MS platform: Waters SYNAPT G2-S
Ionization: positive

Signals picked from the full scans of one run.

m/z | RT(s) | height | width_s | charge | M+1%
414.300 | 398 | 7.3e3 | 15 | - | -
465.247 | 398 | 6.2e3 | 32 | - | -
177.091 | 398 | 5.1e3 | 20 | - | -
135.081 | 398 | 2.6e3 | 24 | - | -
275.163 | 398 | 2.6e3 | 29 | - | -
535.251 | 398 | 2.4e3 | 32 | - | -
354.228 | 398 | 2.1e3 | 41 | - | -
107.086 | 398 | 1.7e3 | 57 | - | -
312.217 | 402 | 1.6e5 | 17 | 1 | 16
477.212 | 402 | 2.2e4 | 29 | - | -
451.194 | 402 | 1.9e4 | 20 | - | -
493.177 | 402 | 1.0e4 | 33 | - | -
356.243 | 402 | 8.9e3 | 17 | 1 | 22
439.194 | 402 | 4.2e3 | 24 | 1 | 22
189.164 | 402 | 2.4e3 | 29 | - | -
147.117 | 402 | 1.7e3 | 49 | - | -
109.102 | 402 | 1.7e3 | 41 | - | -
314.233 | 405 | 2.6e5 | 15 | 1 | 16
295.152 | 405 | 1.2e4 | 15 | - | -
457.185 | 405 | 6.3e3 | 20 | - | -
344.243 | 405 | 4.7e3 | 20 | - | -
277.142 | 405 | 4.4e3 | 29 | - | -
279.158 | 405 | 3.7e3 | 15 | - | -
437.215 | 405 | 3.2e3 | 15 | - | -
151.076 | 405 | 3.0e3 | 20 | - | -
301.141 | 405 | 1.8e3 | 49 | - | -
391.136 | 410 | 7.4e3 | 20 | 1 | 19
355.263 | 410 | 6.6e3 | 17 | 1 | 31
533.270 | 410 | 6.6e3 | 25 | - | -
589.298 | 410 | 6.0e3 | 25 | - | -
213.147 | 410 | 5.5e3 | 25 | - | -
473.180 | 410 | 3.9e3 | 25 | - | -
235.170 | 410 | 3.1e3 | 20 | - | -
373.273 | 410 | 2.6e3 | 20 | - | -
299.238 | 410 | 2.5e3 | 40 | - | -
175.112 | 410 | 1.6e3 | 52 | - | -
358.259 | 414 | 9.6e4 | 13 | 1 | 19
357.279 | 414 | 2.3e4 | 21 | - | -
591.313 | 414 | 1.7e4 | 21 | 1 | 30
316.248 | 414 | 1.5e4 | 12 | - | -
229.125 | 414 | 1.3e4 | 17 | - | -
237.149 | 414 | 8.7e3 | 17 | - | -
219.175 | 414 | 7.2e3 | 36 | - | -
435.198 | 414 | 5.2e3 | 21 | 1 | 25
165.092 | 414 | 5.1e3 | 17 | - | -
319.190 | 414 | 4.4e3 | 17 | - | -
412.284 | 414 | 3.8e3 | 17 | - | -
161.133 | 414 | 2.9e3 | 21 | - | -
415.194 | 418 | 6.5e3 | 17 | - | -
328.248 | 418 | 4.3e3 | 13 | - | -
179.143 | 418 | 3.1e3 | 17 | - | -
535.283 | 418 | 2.3e3 | 28 | - | -
137.133 | 418 | 1.7e3 | 40 | - | -
209.118 | 422 | 1.2e5 | 12 | - | -
414.300 | 422 | 3.2e4 | 17 | 1 | 28
468.155 | 422 | 2.0e4 | 12 | - | -
369.152 | 422 | 1.0e4 | 13 | - | -
251.128 | 422 | 1.0e4 | 12 | - | -
261.110 | 422 | 9.4e3 | 17 | - | -
441.209 | 422 | 8.7e3 | 17 | 1 | 22
485.235 | 422 | 4.1e3 | 33 | - | -
223.133 | 422 | 4.1e3 | 25 | - | -
651.370 | 422 | 2.9e3 | 17 | - | -
511.251 | 422 | 1.8e3 | 25 | - | -
255.211 | 427 | 9.4e3 | 15 | - | -
489.245 | 427 | 5.9e3 | 20 | - | -
340.249 | 427 | 5.1e3 | 20 | - | -
437.214 | 427 | 5.1e3 | 15 | - | -
393.152 | 427 | 4.7e3 | 20 | - | -
273.221 | 427 | 3.3e3 | 20 | - | -
479.225 | 427 | 2.5e3 | 12 | - | -
449.177 | 427 | 2.3e3 | 32 | - | -
217.122 | 427 | 2.0e3 | 25 | - | -
405.153 | 430 | 1.8e3 | 12 | - | -
555.310 | 434 | 2.9e3 | 23 | 1 | 42
342.264 | 438 | 5.7e3 | 16 | - | -
366.264 | 438 | 1.8e3 | 13 | - | -
339.179 | 438 | 1.7e3 | 13 | - | -
240.232 | 447 | 2.6e3 | 23 | - | -
271.188 | 447 | 2.5e3 | 13 | - | -
359.183 | 447 | 1.9e3 | 28 | - | -
288.290 | 450 | 1.2e5 | 12 | - | -
416.316 | 450 | 1.9e4 | 16 | - | -
244.264 | 450 | 7.3e3 | 16 | - | -
115.965 | 455 | 2.5e3 | 140 | - | -
405.225 | 455 | 2.3e3 | 15 | - | -
237.149 | 455 | 1.9e3 | 20 | - | -
449.251 | 458 | 4.8e3 | 20 | 1 | 22
493.277 | 458 | 2.2e3 | 16 | - | -
209.118 | 462 | 6.6e4 | 15 | - | -
414.215 | 462 | 1.4e4 | 12 | - | -
228.269 | 466 | 2.9e3 | 16 | - | -
350.254 | 466 | 1.7e3 | 36 | - | -
316.322 | 475 | 2.5e4 | 16 | 1 | 21
268.264 | 478 | 1.5e4 | 24 | - | -
285.204 | 483 | 2.5e3 | 20 | - | -
337.235 | 483 | 2.4e3 | 24 | - | -
329.231 | 483 | 2.2e3 | 28 | - | -
307.188 | 486 | 1.9e3 | 16 | 1 | 20
139.989 | 490 | 6.0e3 | 140 | 1 | 11
359.240 | 494 | 2.4e4 | 13 | 1 | 19
100.958 | 494 | 3.3e3 | 127 | - | -
375.214 | 494 | 2.0e3 | 20 | - | -
332.331 | 502 | 7.5e3 | 16 | 1 | 20
286.311 | 502 | 2.5e3 | 23 | - | -
263.198 | 514 | 1.7e3 | 20 | - | -
322.271 | 517 | 2.9e3 | 20 | - | -
365.136 | 522 | 5.2e4 | 16 | 1 | 20
381.109 | 522 | 4.0e3 | 16 | - | -
395.240 | 522 | 3.8e3 | 13 | - | -
335.220 | 522 | 2.6e3 | 16 | - | -
124.965 | 522 | 1.8e3 | 92 | - | -
335.126 | 526 | 2.5e5 | 12 | - | -
351.100 | 526 | 6.9e4 | 12 | - | -
313.235 | 526 | 8.2e3 | 16 | - | -
149.024 | 526 | 4.2e3 | 12 | - | -
269.209 | 526 | 3.6e3 | 16 | - | -
301.141 | 530 | 3.5e4 | 13 | - | -
277.214 | 534 | 1.9e3 | 16 | - | -
133.064 | 534 | 1.6e3 | 121 | - | -
463.276 | 539 | 3.5e3 | 12 | - | -
529.315 | 539 | 2.8e3 | 23 | - | -
283.225 | 546 | 1.5e4 | 20 | - | -
639.407 | 546 | 1.2e4 | 15 | - | -
327.251 | 546 | 9.6e3 | 15 | - | -
683.434 | 546 | 6.5e3 | 20 | - | -
228.233 | 546 | 4.3e3 | 15 | - | -
634.451 | 546 | 3.4e3 | 15 | - | -
678.481 | 546 | 1.8e3 | 20 | - | -
507.329 | 546 | 1.8e3 | 15 | - | -
375.250 | 550 | 5.9e3 | 17 | 1 | 22
331.225 | 550 | 5.3e3 | 17 | - | -
419.277 | 550 | 3.3e3 | 17 | - | -
363.250 | 550 | 2.9e3 | 17 | - | -
463.302 | 550 | 2.2e3 | 17 | - | -
619.437 | 550 | 2.1e3 | 13 | - | -
550.432 | 550 | 1.7e3 | 25 | - | -
350.267 | 554 | 1.0e4 | 13 | - | -
297.240 | 559 | 2.4e4 | 13 | 1 | 18
341.266 | 559 | 1.1e4 | 17 | 1 | 20
517.371 | 562 | 5.2e3 | 25 | - | -
561.396 | 562 | 4.8e3 | 25 | - | -
473.343 | 562 | 1.7e3 | 28 | - | -
447.272 | 567 | 5.1e3 | 12 | - | -
385.292 | 567 | 3.1e3 | 20 | 1 | 26
429.319 | 567 | 1.8e3 | 24 | - | -
403.245 | 571 | 3.0e3 | 17 | - | -
171.100 | 571 | 1.7e3 | 249 | - | -
311.256 | 574 | 9.0e4 | 15 | 1 | 17
327.229 | 574 | 5.4e3 | 15 | - | -
144.102 | 574 | 3.1e3 | 109 | - | -
373.232 | 574 | 2.3e3 | 12 | - | -
171.150 | 574 | 1.8e3 | 265 | - | -
355.282 | 579 | 2.7e4 | 20 | 1 | 23
337.235 | 579 | 2.5e4 | 13 | - | -
256.264 | 579 | 1.1e4 | 17 | - | -
371.255 | 579 | 2.9e3 | 20 | - | -
200.863 | 579 | 1.9e3 | 93 | - | -
343.132 | 579 | 1.8e3 | 33 | - | -
399.308 | 582 | 1.1e4 | 21 | 1 | 26
443.333 | 582 | 5.9e3 | 17 | 1 | 25
282.279 | 582 | 4.5e3 | 17 | - | -
311.126 | 582 | 3.4e3 | 28 | 1 | 15
184.889 | 582 | 3.3e3 | 81 | - | -
170.097 | 587 | 7.9e3 | 236 | - | -
325.271 | 591 | 2.2e4 | 12 | - | -
550.628 | 595 | 1.6e4 | 12 | - | -
369.298 | 595 | 5.8e3 | 20 | 1 | 22
413.324 | 599 | 5.4e3 | 16 | 1 | 27
501.376 | 599 | 5.1e3 | 16 | - | -
457.349 | 599 | 4.7e3 | 16 | - | -
549.411 | 607 | 3.2e3 | 20 | - | -
301.075 | 607 | 2.8e3 | 124 | - | -
166.085 | 607 | 2.6e3 | 16 | - | -
279.094 | 607 | 2.5e3 | 236 | - | -
317.121 | 607 | 2.3e3 | 245 | - | -
565.385 | 607 | 1.9e3 | 12 | - | -
261.110 | 607 | 1.9e3 | 245 | 1 | 15
249.185 | 607 | 1.8e3 | 28 | - | -
455.335 | 611 | 1.9e3 | 20 | - | -
385.234 | 615 | 2.1e3 | 16 | - | -
273.095 | 615 | 1.8e3 | 253 | - | -
427.340 | 619 | 1.6e3 | 25 | - | -
524.360 | 635 | 2.6e3 | 16 | - | -
413.266 | 639 | 7.7e3 | 25 | 1 | 25
429.240 | 639 | 4.0e3 | 28 | 1 | 29
393.297 | 643 | 8.1e3 | 13 | - | -
173.079 | 643 | 7.2e3 | 249 | - | -
409.271 | 643 | 2.8e3 | 13 | - | -
273.167 | 647 | 3.0e3 | 245 | - | -
553.381 | 652 | 1.6e3 | 15 | - | -
338.341 | 658 | 3.7e3 | 15 | - | -
441.298 | 667 | 5.5e3 | 25 | 1 | 29
457.271 | 667 | 4.7e3 | 25 | 1 | 24
215.126 | 667 | 3.6e3 | 245 | - | -
582.401 | 667 | 1.7e3 | 16 | - | -
509.323 | 686 | 1.8e3 | 20 | - | -
357.147 | 707 | 2.3e3 | 40 | 1 | 22
610.183 | 719 | 1.3e4 | 13 | 1 | 61
631.113 | 719 | 4.3e3 | 13 | 1 | 50
